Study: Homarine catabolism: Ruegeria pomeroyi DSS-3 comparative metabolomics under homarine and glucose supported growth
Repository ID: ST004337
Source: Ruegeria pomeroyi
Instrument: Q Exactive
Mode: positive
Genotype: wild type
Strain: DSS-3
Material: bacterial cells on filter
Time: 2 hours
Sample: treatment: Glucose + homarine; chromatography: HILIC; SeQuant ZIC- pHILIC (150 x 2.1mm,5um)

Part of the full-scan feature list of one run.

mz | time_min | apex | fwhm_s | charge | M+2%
306.996 | 9.88 | 1.6e4 | 6 | - | -
80.949 | 9.90 | 1.7e5 | 15 | - | -
145.085 | 9.90 | 4.2e4 | 8 | - | -
96.922 | 9.90 | 3.7e4 | 15 | - | -
235.093 | 9.90 | 2.1e4 | 10 | - | -
158.081 | 9.90 | 2.0e4 | 48 | - | -
351.991 | 9.90 | 2.0e4 | 8 | - | -
185.129 | 9.90 | 1.6e4 | 80 | - | -
98.061 | 9.92 | 1.1e5 | 10 | - | -
144.066 | 9.92 | 1.1e5 | 10 | - | -
82.946 | 9.92 | 6.5e4 | 10 | - | -
292.036 | 9.92 | 6.2e4 | 18 | - | -
347.017 | 9.92 | 4.1e4 | 7 | - | -
139.050 | 9.92 | 3.2e4 | 27 | - | -
827.130 | 9.92 | 2.8e4 | 32 | - | -
140.959 | 9.92 | 2.7e4 | 17 | - | -
154.086 | 9.92 | 1.7e4 | 37 | - | -
138.907 | 9.92 | 1.7e4 | 6 | - | -
272.143 | 9.92 | 1.6e4 | 8 | - | -
203.053 | 9.93 | 6.7e4 | 12 | - | -
203.103 | 9.93 | 3.2e4 | 12 | - | -
346.055 | 9.93 | 2.7e4 | 12 | - | -
106.053 | 9.93 | 2.2e4 | 14 | - | -
349.995 | 9.93 | 2.0e4 | 15 | - | -
149.060 | 9.93 | 2.0e4 | 15 | - | -
344.091 | 9.93 | 1.9e4 | 8 | - | -
347.095 | 9.93 | 1.8e4 | 10 | - | -
125.043 | 9.93 | 1.7e4 | 12 | - | -
342.203 | 9.93 | 1.7e4 | 11 | - | -
385.129 | 9.95 | 1.8e5 | 14 | 1 | -
204.087 | 9.95 | 6.5e4 | 9 | - | -
122.081 | 9.95 | 5.1e4 | 35 | - | -
354.127 | 9.95 | 3.6e4 | 9 | - | -
151.087 | 9.95 | 1.9e4 | 12 | - | -
355.368 | 9.95 | 1.7e4 | 22 | - | -
276.895 | 9.95 | 1.7e4 | 7 | - | -
60.058 | 9.97 | 1.4e5 | 21 | 1 | -
132.102 | 9.97 | 3.4e4 | 40 | - | -
301.089 | 9.97 | 3.3e4 | 12 | - | -
266.100 | 9.97 | 3.1e4 | 24 | - | -
180.102 | 9.97 | 1.9e4 | 39 | - | -
215.088 | 9.97 | 1.6e4 | 9 | - | -
186.113 | 9.97 | 1.6e4 | 11 | - | -
217.119 | 9.98 | 2.4e4 | 12 | - | -
329.280 | 9.98 | 2.3e4 | 45 | - | -
147.080 | 9.98 | 2.0e4 | 53 | - | -
144.079 | 10.00 | 1.5e5 | 11 | - | -
143.154 | 10.00 | 3.3e4 | 44 | - | -
294.033 | 10.00 | 2.3e4 | 18 | - | -
208.170 | 10.00 | 2.2e4 | 86 | - | -
133.064 | 10.00 | 2.0e4 | 30 | - | -
98.074 | 10.00 | 1.7e4 | 12 | - | -
108.058 | 10.00 | 1.6e4 | 11 | - | -
155.118 | 10.00 | 1.5e4 | 69 | - | -
140.037 | 10.01 | 4.3e4 | 14 | - | -
105.068 | 10.01 | 2.3e4 | 9 | - | -
109.102 | 10.01 | 2.1e4 | 45 | - | -
445.165 | 10.01 | 1.8e4 | 9 | - | -
416.862 | 10.01 | 1.8e4 | 46 | - | -
154.123 | 10.01 | 1.7e4 | 69 | - | -
142.086 | 10.01 | 1.7e4 | 51 | - | -
142.638 | 10.01 | 1.7e4 | 10 | - | -
150.091 | 10.01 | 1.7e4 | 61 | - | -
67.030 | 10.01 | 1.6e4 | 25 | - | -
250.051 | 10.03 | 1.2e5 | 65 | - | -
82.053 | 10.03 | 6.7e4 | 13 | - | -
116.107 | 10.03 | 3.0e4 | 36 | - | -
120.081 | 10.03 | 2.0e4 | 41 | - | -
133.076 | 10.03 | 1.6e4 | 67 | - | -
261.121 | 10.04 | 1.1e5 | 63 | - | -
62.983 | 10.04 | 4.5e4 | 14 | - | -
274.932 | 10.04 | 2.0e4 | 61 | - | -
818.828 | 10.04 | 1.8e4 | 28 | - | -
226.805 | 10.04 | 1.7e4 | 23 | - | -
556.842 | 10.04 | 1.6e4 | 14 | - | -
178.071 | 10.04 | 1.5e4 | 9 | - | -
263.124 | 10.06 | 1.5e5 | 11 | 1 | -
391.961 | 10.06 | 3.1e4 | 79 | - | -
115.051 | 10.06 | 2.2e4 | 19 | - | -
168.077 | 10.06 | 2.0e4 | 19 | - | -
188.032 | 10.06 | 2.0e4 | 30 | - | -
128.107 | 10.06 | 1.7e4 | 52 | - | -
126.092 | 10.06 | 1.6e4 | 68 | - | -
238.108 | 10.07 | 1.1e5 | 9 | 1 | -
141.955 | 10.07 | 1.7e4 | 11 | - | -
199.169 | 10.07 | 1.7e4 | 51 | - | -
316.189 | 10.09 | 8.5e4 | 61 | - | -
105.043 | 10.09 | 5.0e4 | 69 | - | -
392.288 | 10.09 | 2.5e4 | 8 | - | -
64.017 | 10.11 | 1.9e5 | 84 | - | -
275.074 | 10.11 | 1.7e5 | 11 | 1 | -
242.064 | 10.11 | 3.1e4 | 10 | - | -
216.067 | 10.11 | 2.1e4 | 49 | - | -
144.102 | 10.11 | 2.0e4 | 19 | - | -
384.359 | 10.11 | 1.7e4 | 54 | - | -
270.119 | 10.12 | 6.4e4 | 10 | - | -
322.107 | 10.12 | 4.9e4 | 10 | - | -
159.077 | 10.12 | 3.6e4 | 16 | - | -
106.053 | 10.12 | 3.1e4 | 55 | - | -
126.137 | 10.12 | 1.9e4 | 48 | - | -
113.024 | 10.12 | 1.8e4 | 7 | - | -
128.057 | 10.14 | 8.9e4 | 12 | - | -
182.048 | 10.14 | 3.2e4 | 61 | - | -
294.877 | 10.14 | 1.7e4 | 14 | - | -
188.128 | 10.14 | 1.7e4 | 54 | - | -
84.912 | 10.14 | 1.6e4 | 25 | - | -
146.118 | 10.15 | 3.7e4 | 15 | - | -
161.137 | 10.17 | 3.2e4 | 15 | - | -
105.068 | 10.17 | 2.6e4 | 46 | - | -
810.132 | 10.17 | 2.6e4 | 26 | - | -
181.033 | 10.17 | 1.8e4 | 15 | - | -
277.140 | 10.20 | 6.8e4 | 11 | - | -
203.015 | 10.20 | 6.0e4 | 12 | - | -
189.985 | 10.20 | 2.6e4 | 13 | - | -
160.097 | 10.20 | 2.0e4 | 48 | - | -
231.048 | 10.23 | 1.8e4 | 11 | - | -
132.043 | 10.25 | 4.1e4 | 11 | - | -
385.099 | 10.25 | 2.4e4 | 12 | - | -
167.107 | 10.25 | 1.5e4 | 42 | - | -
174.011 | 10.26 | 1.9e5 | 14 | - | -
152.029 | 10.26 | 1.9e5 | 13 | - | -
171.074 | 10.26 | 5.3e4 | 12 | - | -
215.038 | 10.26 | 2.3e4 | 14 | - | -
75.064 | 10.26 | 1.6e4 | 12 | - | -
666.133 | 10.28 | 3.9e4 | 13 | - | -
129.041 | 10.28 | 2.8e4 | 13 | - | -
348.070 | 10.28 | 2.4e4 | 16 | - | -
253.030 | 10.28 | 1.9e4 | 13 | - | -
193.056 | 10.28 | 1.8e4 | 9 | - | -
198.124 | 10.28 | 1.7e4 | 20 | - | -
103.087 | 10.30 | 1.7e5 | 4 | - | -
106.087 | 10.30 | 1.7e5 | 155 | 1 | -
85.077 | 10.30 | 1.5e5 | 4 | - | -
112.087 | 10.30 | 1.5e5 | 4 | - | -
102.067 | 10.30 | 1.5e5 | 4 | - | -
89.072 | 10.30 | 1.4e5 | 4 | - | -
117.066 | 10.30 | 1.3e5 | 4 | - | -
140.082 | 10.30 | 1.1e5 | 4 | - | -
126.103 | 10.30 | 1.1e5 | 5 | - | -
111.092 | 10.30 | 1.0e5 | 4 | - | -
69.046 | 10.30 | 9.3e4 | 4 | - | -
117.103 | 10.30 | 8.5e4 | 5 | - | -
115.087 | 10.30 | 8.2e4 | 4 | - | -
127.087 | 10.30 | 6.6e4 | 7 | - | -
131.082 | 10.30 | 6.6e4 | 4 | - | -
76.076 | 10.30 | 6.4e4 | 4 | - | -
91.051 | 10.30 | 6.4e4 | 28 | - | -
114.067 | 10.30 | 6.2e4 | 6 | - | -
100.051 | 10.30 | 6.0e4 | 4 | - | -
126.066 | 10.30 | 5.6e4 | 4 | - | -
128.082 | 10.30 | 5.4e4 | 7 | - | -
129.103 | 10.30 | 5.3e4 | 4 | - | -
153.090 | 10.30 | 5.0e4 | 4 | - | -
154.098 | 10.30 | 4.8e4 | 7 | - | -
146.092 | 10.30 | 4.7e4 | 7 | - | -
99.092 | 10.30 | 4.4e4 | 7 | - | -
137.082 | 10.30 | 3.9e4 | 5 | - | -
151.097 | 10.30 | 3.5e4 | 9 | - | -
156.077 | 10.30 | 3.3e4 | 7 | - | -
132.077 | 10.30 | 2.9e4 | 16 | - | -
127.050 | 10.30 | 2.5e4 | 25 | - | -
85.040 | 10.30 | 2.2e4 | 7 | - | -
152.082 | 10.30 | 2.2e4 | 14 | - | -
168.069 | 10.30 | 2.1e4 | 7 | - | -
170.129 | 10.30 | 2.0e4 | 20 | - | -
131.051 | 10.30 | 2.0e4 | 13 | - | -
72.045 | 10.30 | 2.0e4 | 7 | - | -
149.082 | 10.30 | 1.9e4 | 10 | - | -
195.088 | 10.30 | 1.8e4 | 23 | - | -
265.085 | 10.31 | 4.5e4 | 13 | - | -
164.030 | 10.33 | 1.2e5 | 12 | - | -
134.081 | 10.33 | 4.6e4 | 16 | - | -
198.043 | 10.34 | 4.7e4 | 15 | - | -
140.037 | 10.34 | 3.4e4 | 19 | - | -
317.192 | 10.34 | 1.6e4 | 41 | - | -
78.956 | 10.36 | 1.9e4 | 57 | - | -
313.101 | 10.36 | 1.7e4 | 15 | - | -
139.050 | 10.38 | 2.4e4 | 29 | - | -
355.368 | 10.38 | 1.7e4 | 14 | - | -
291.119 | 10.39 | 2.2e4 | 14 | - | -
128.071 | 10.41 | 6.2e4 | 15 | - | -
349.118 | 10.41 | 4.0e4 | 17 | - | -
229.059 | 10.41 | 2.2e4 | 15 | - | -
209.043 | 10.42 | 3.3e4 | 26 | - | -
401.887 | 10.42 | 2.0e4 | 21 | - | -
313.120 | 10.42 | 1.8e4 | 12 | - | -
62.983 | 10.44 | 4.7e4 | 50 | - | -
187.144 | 10.44 | 4.2e4 | 105 | - | -
205.068 | 10.44 | 3.5e4 | 16 | - | -
112.062 | 10.46 | 4.8e4 | 15 | - | -
235.067 | 10.46 | 3.3e4 | 10 | - | -
193.095 | 10.46 | 3.1e4 | 65 | - | -
474.894 | 10.47 | 3.9e4 | 63 | 1 | -
189.087 | 10.47 | 3.8e4 | 13 | - | -
269.080 | 10.47 | 2.6e4 | 9 | - | -
356.080 | 10.47 | 2.1e4 | 8 | - | -
234.067 | 10.47 | 1.8e4 | 7 | - | -
80.050 | 10.49 | 7.3e4 | 36 | - | -
103.132 | 10.49 | 3.6e4 | 28 | - | -
334.099 | 10.49 | 2.6e4 | 14 | - | -
122.547 | 10.49 | 2.1e4 | 58 | - | -
254.089 | 10.51 | 1.2e5 | 10 | 1 | -
382.877 | 10.51 | 1.8e4 | 53 | - | -
97.065 | 10.51 | 1.6e4 | 35 | - | -
233.063 | 10.52 | 1.9e5 | 18 | - | -
400.888 | 10.52 | 6.7e4 | 66 | - | -
356.881 | 10.52 | 4.9e4 | 34 | - | -
233.113 | 10.52 | 4.7e4 | 13 | - | -
292.044 | 10.52 | 2.5e4 | 11 | - | -
556.842 | 10.52 | 1.6e4 | 34 | - | -
127.062 | 10.54 | 2.4e4 | 13 | - | -
338.870 | 10.54 | 2.0e4 | 24 | - | -
230.114 | 10.54 | 1.6e4 | 8 | - | -
278.903 | 10.56 | 7.3e4 | 64 | - | -
176.092 | 10.56 | 4.2e4 | 61 | - | -
396.916 | 10.56 | 4.2e4 | 31 | - | -
146.081 | 10.56 | 3.9e4 | 17 | - | -
191.111 | 10.56 | 2.9e4 | 28 | - | -
218.937 | 10.57 | 4.0e4 | 51 | - | -
144.928 | 10.57 | 2.9e4 | 35 | - | -
141.955 | 10.57 | 1.7e4 | 33 | - | -
332.162 | 10.59 | 1.6e4 | 45 | - | -
128.954 | 10.60 | 8.8e4 | 64 | - | -
283.040 | 10.60 | 2.2e4 | 16 | - | -
84.081 | 10.60 | 1.9e4 | 19 | - | -
261.058 | 10.62 | 9.3e4 | 14 | - | -
236.073 | 10.62 | 4.8e4 | 66 | - | -
259.129 | 10.62 | 4.2e4 | 14 | - | -
137.984 | 10.62 | 1.7e4 | 54 | - | -
226.053 | 10.64 | 1.6e4 | 67 | - | -
130.086 | 10.65 | 1.4e5 | 14 | - | -
140.037 | 10.65 | 3.4e4 | 33 | - | -
294.973 | 10.67 | 1.8e4 | 53 | - | -
202.034 | 10.68 | 4.1e4 | 11 | - | -
469.938 | 10.68 | 2.3e4 | 31 | - | -
262.125 | 10.68 | 1.6e4 | 19 | - | -
271.140 | 10.70 | 3.9e4 | 13 | - | -
294.877 | 10.70 | 1.7e4 | 40 | - | -
60.058 | 10.72 | 1.3e5 | 35 | - | -
352.909 | 10.72 | 4.0e4 | 53 | - | -
263.074 | 10.72 | 3.9e4 | 18 | - | -
250.178 | 10.72 | 2.8e4 | 63 | - | -
178.071 | 10.72 | 2.0e4 | 14 | - | -
142.098 | 10.73 | 2.6e4 | 14 | - | -
172.097 | 10.73 | 2.4e4 | 88 | - | -
139.050 | 10.73 | 2.2e4 | 16 | - | -
180.052 | 10.75 | 2.8e4 | 19 | - | -
134.081 | 10.77 | 8.4e4 | 13 | - | -
122.027 | 10.77 | 2.4e4 | 65 | - | -
252.046 | 10.77 | 2.2e4 | 11 | - | -
247.993 | 10.78 | 5.0e4 | 13 | - | -
170.045 | 10.78 | 2.9e4 | 14 | - | -
443.107 | 10.78 | 2.5e4 | 12 | - | -
233.023 | 10.78 | 1.9e4 | 13 | - | -
166.086 | 10.78 | 1.5e4 | 17 | - | -
312.117 | 10.80 | 2.0e5 | 13 | 1 | -
87.092 | 10.80 | 8.0e4 | 8 | - | -
365.106 | 10.80 | 6.9e4 | 52 | - | -
111.092 | 10.80 | 6.5e4 | 4 | - | -
154.098 | 10.80 | 2.9e4 | 10 | - | -
136.087 | 10.80 | 2.7e4 | 11 | - | -
129.102 | 10.80 | 2.5e4 | 13 | - | -
441.050 | 10.80 | 2.5e4 | 9 | - | -
205.082 | 10.80 | 2.5e4 | 11 | - | -
168.069 | 10.80 | 2.0e4 | 9 | - | -
99.092 | 10.80 | 1.9e4 | 14 | - | -
156.077 | 10.80 | 1.7e4 | 10 | - | -
226.011 | 10.82 | 4.5e4 | 10 | - | -
130.063 | 10.82 | 3.6e4 | 8 | - | -
161.092 | 10.82 | 3.2e4 | 10 | - | -
368.112 | 10.82 | 2.0e4 | 13 | - | -
360.150 | 10.82 | 1.7e4 | 37 | - | -
188.056 | 10.83 | 1.3e5 | 12 | 1 | -
160.061 | 10.83 | 7.0e4 | 11 | - | -
254.001 | 10.83 | 4.7e4 | 14 | - | -
142.050 | 10.83 | 4.5e4 | 10 | - | -
419.067 | 10.83 | 3.2e4 | 6 | - | -
188.029 | 10.83 | 3.2e4 | 9 | - | -
328.091 | 10.83 | 2.1e4 | 16 | - | -
277.140 | 10.85 | 3.1e4 | 12 | - | -
308.056 | 10.85 | 1.6e4 | 9 | - | -
144.066 | 10.86 | 4.4e4 | 16 | - | -
271.093 | 10.86 | 3.8e4 | 10 | - | -
311.124 | 10.86 | 2.4e4 | 9 | - | -
355.074 | 10.88 | 3.3e4 | 13 | - | -
478.865 | 10.88 | 3.0e4 | 47 | - | -
552.871 | 10.88 | 2.6e4 | 42 | - | -
193.159 | 10.88 | 2.0e4 | 25 | - | -
198.128 | 10.88 | 1.6e4 | 42 | - | -
376.041 | 10.89 | 2.0e4 | 12 | - | -
245.096 | 10.89 | 2.0e4 | 66 | - | -
244.191 | 10.89 | 1.8e4 | 75 | - | -
147.984 | 10.92 | 1.8e4 | 65 | - | -
151.131 | 10.94 | 3.4e4 | 3 | - | -
315.301 | 10.94 | 2.7e4 | 8 | - | -
382.877 | 10.94 | 1.7e4 | 5 | - | -
180.045 | 10.96 | 1.0e5 | 94 | - | -
123.041 | 10.97 | 6.5e4 | 85 | - | -
115.095 | 10.97 | 1.7e4 | 35 | - | -
97.992 | 10.99 | 1.3e5 | 92 | - | -
89.072 | 10.99 | 7.5e4 | 11 | - | -
140.082 | 10.99 | 7.4e4 | 5 | - | -
69.046 | 10.99 | 6.3e4 | 4 | - | -
145.097 | 10.99 | 6.0e4 | 28 | - | -
141.074 | 10.99 | 5.8e4 | 18 | - | -
88.051 | 10.99 | 4.5e4 | 23 | - | -
76.076 | 10.99 | 4.0e4 | 4 | - | -
146.093 | 10.99 | 3.7e4 | 8 | - | -
98.061 | 10.99 | 3.6e4 | 19 | - | -
123.081 | 10.99 | 2.7e4 | 7 | - | -
154.044 | 10.99 | 2.0e4 | 8 | - | -
242.223 | 11.00 | 6.1e4 | 17 | - | -
133.061 | 11.00 | 5.3e4 | 7 | - | -
105.045 | 11.00 | 4.8e4 | 25 | - | -
138.969 | 11.00 | 3.5e4 | 12 | - | -
157.170 | 11.00 | 3.2e4 | 7 | - | -
174.088 | 11.00 | 2.5e4 | 16 | - | -
134.101 | 11.02 | 1.2e5 | 13 | - | -
359.092 | 11.02 | 7.5e4 | 9 | - | -
207.015 | 11.02 | 6.6e4 | 12 | - | -
182.131 | 11.02 | 5.6e4 | 25 | - | -
367.094 | 11.02 | 4.6e4 | 7 | - | -
396.395 | 11.02 | 4.5e4 | 25 | - | -
96.045 | 11.02 | 4.0e4 | 6 | - | -
138.066 | 11.02 | 3.8e4 | 12 | - | -
113.046 | 11.02 | 3.3e4 | 88 | - | -
104.037 | 11.02 | 2.5e4 | 7 | - | -
60.058 | 11.03 | 2.0e5 | 16 | - | -
152.032 | 11.03 | 1.9e5 | 11 | - | -
247.036 | 11.03 | 7.1e4 | 6 | - | -
176.140 | 11.03 | 6.1e4 | 87 | - | -
171.051 | 11.03 | 5.9e4 | 9 | - | -
137.038 | 11.03 | 4.7e4 | 8 | - | -
170.056 | 11.03 | 4.4e4 | 12 | - | -
95.013 | 11.03 | 3.4e4 | 15 | - | -
96.056 | 11.03 | 3.3e4 | 9 | - | -
251.070 | 11.05 | 1.6e5 | 15 | - | -
293.146 | 11.05 | 1.4e5 | 6 | - | -
337.110 | 11.05 | 1.2e5 | 9 | - | -
131.082 | 11.05 | 9.4e4 | 9 | - | -
155.043 | 11.05 | 4.7e4 | 13 | - | -
187.031 | 11.05 | 3.9e4 | 8 | - | -
63.064 | 11.05 | 3.7e4 | 19 | - | -
205.130 | 11.06 | 9.4e4 | 12 | - | -
252.144 | 11.06 | 5.0e4 | 70 | - | -
279.159 | 11.06 | 4.6e4 | 20 | - | -
193.059 | 11.06 | 4.5e4 | 8 | - | -
358.164 | 11.06 | 2.6e4 | 7 | - | -
336.327 | 11.06 | 2.5e4 | 10 | - | -
98.072 | 11.08 | 2.0e5 | 9 | - | -
87.092 | 11.08 | 1.7e5 | 14 | - | -
223.097 | 11.08 | 1.1e5 | 20 | - | -
102.067 | 11.08 | 9.0e4 | 11 | - | -
117.066 | 11.08 | 8.7e4 | 11 | - | -
180.160 | 11.08 | 7.4e4 | 25 | - | -
103.087 | 11.08 | 7.1e4 | 4 | - | -
85.077 | 11.08 | 5.8e4 | 17 | - | -
521.107 | 11.08 | 5.6e4 | 6 | - | -
376.041 | 11.08 | 3.9e4 | 14 | - | -
543.089 | 11.08 | 3.5e4 | 9 | - | -
109.076 | 11.08 | 3.2e4 | 19 | - | -
92.071 | 11.08 | 3.2e4 | 13 | - | -
81.045 | 11.09 | 1.2e5 | 198 | - | -
161.129 | 11.09 | 7.1e4 | 13 | - | -
147.541 | 11.09 | 6.6e4 | 11 | - | -
146.614 | 11.09 | 5.7e4 | 12 | - | -
147.043 | 11.09 | 5.2e4 | 12 | - | -
132.057 | 11.09 | 4.8e4 | 9 | - | -
274.274 | 11.09 | 3.8e4 | 7 | - | -
226.180 | 11.09 | 3.5e4 | 21 | - | -
130.436 | 11.09 | 3.4e4 | 8 | - | -
133.061 | 11.11 | 1.1e5 | 11 | - | -
426.048 | 11.11 | 5.8e4 | 23 | - | -
112.040 | 11.11 | 5.6e4 | 15 | - | -
85.042 | 11.11 | 3.6e4 | 9 | - | -
164.067 | 11.12 | 7.2e4 | 53 | - | -
397.020 | 11.12 | 6.4e4 | 16 | - | -
147.110 | 11.12 | 4.8e4 | 5 | - | -
102.075 | 11.12 | 4.2e4 | 13 | - | -
159.077 | 11.12 | 3.5e4 | 6 | - | -
198.185 | 11.14 | 4.5e4 | 25 | - | -
278.903 | 11.14 | 3.7e4 | 8 | - | -
134.081 | 11.14 | 3.4e4 | 8 | - | -
453.015 | 11.15 | 1.3e5 | 16 | - | -
164.101 | 11.15 | 8.7e4 | 25 | - | -
509.011 | 11.15 | 5.1e4 | 18 | - | -
62.983 | 11.15 | 4.6e4 | 11 | - | -
119.071 | 11.15 | 4.1e4 | 9 | - | -
367.094 | 11.15 | 4.1e4 | 11 | - | -
157.170 | 11.15 | 3.5e4 | 11 | - | -
474.997 | 11.15 | 3.4e4 | 19 | - | -
182.048 | 11.15 | 3.4e4 | 8 | - | -
95.019 | 11.15 | 2.7e4 | 8 | - | -
217.107 | 11.15 | 2.2e4 | 7 | - | -
370.052 | 11.17 | 5.0e4 | 17 | - | -
261.121 | 11.17 | 4.5e4 | 10 | - | -
708.080 | 11.17 | 3.2e4 | 11 | - | -
355.074 | 11.17 | 2.7e4 | 7 | - | -
66.035 | 11.17 | 2.3e4 | 10 | - | -
122.072 | 11.18 | 4.7e4 | 23 | - | -
